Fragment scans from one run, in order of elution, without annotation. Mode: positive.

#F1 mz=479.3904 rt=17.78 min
strong (>30%): 88.113 479.384 479.393
medium (5-30%): 88.109 88.121 89.117 394.231 421.248

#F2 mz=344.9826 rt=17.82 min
strong (>30%): 262.977 262.986 344.982
medium (5-30%): 262.970 286.869 327.946

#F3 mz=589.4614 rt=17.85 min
strong (>30%): 589.296 589.334 589.406 589.419 589.433 589.443 589.450 589.461 589.471 589.488

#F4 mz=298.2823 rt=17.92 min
strong (>30%): 298.282
medium (5-30%): 128.952 152.152 211.124 248.245 266.247 281.168
weak (<5%): 263.240 282.043

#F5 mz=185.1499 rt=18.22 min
strong (>30%): 58.070 84.080 84.084 124.988 144.029

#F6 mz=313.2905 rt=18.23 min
strong (>30%): 313.288
medium (5-30%): 91.055 246.228 264.234 277.188 279.973 281.249 295.262 296.260 296.275

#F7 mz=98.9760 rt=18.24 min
strong (>30%): 98.975 98.979
medium (5-30%): 54.989 54.996 58.068 72.047 72.057

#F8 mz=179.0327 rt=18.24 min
strong (>30%): 120.988 179.031 179.037
medium (5-30%): 56.972 58.069 92.056 103.082 119.045 120.052 120.982

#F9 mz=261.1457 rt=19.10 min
strong (>30%): 71.093 88.110 113.059 147.115 150.061 159.936 172.915 172.943 175.152 219.113

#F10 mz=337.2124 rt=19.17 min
strong (>30%): 59.062 59.066 337.208 337.216
medium (5-30%): 59.070
weak (<5%): 84.079 133.953 193.013 194.131 197.119

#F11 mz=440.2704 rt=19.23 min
strong (>30%): 198.990 311.111 423.234 423.245 440.266
medium (5-30%): 113.136 198.984 423.239

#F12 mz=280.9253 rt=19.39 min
strong (>30%): 149.022 149.026 150.024 150.029 151.026 151.030 206.088 207.091 280.927

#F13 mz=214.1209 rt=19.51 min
strong (>30%): 127.088 128.954 197.123 214.120
medium (5-30%): 84.089 85.037 130.092 131.084 137.063 140.998

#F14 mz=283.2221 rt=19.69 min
strong (>30%): 88.111 133.082 177.106

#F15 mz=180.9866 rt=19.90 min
strong (>30%): 98.975 98.978 139.999 140.003
medium (5-30%): 98.985 122.981

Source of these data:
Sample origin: Homo sapiens
Preparation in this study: Plasma lipid extraction; UPLC (ACQUITY H-Class) coupled to TripleTOF 5600 mass spectrometer.
Material: plasma
Project: Comparable plasma lipid changes in patients with high-grade cervical intraepithelial neoplasia and patients with cervical cancer
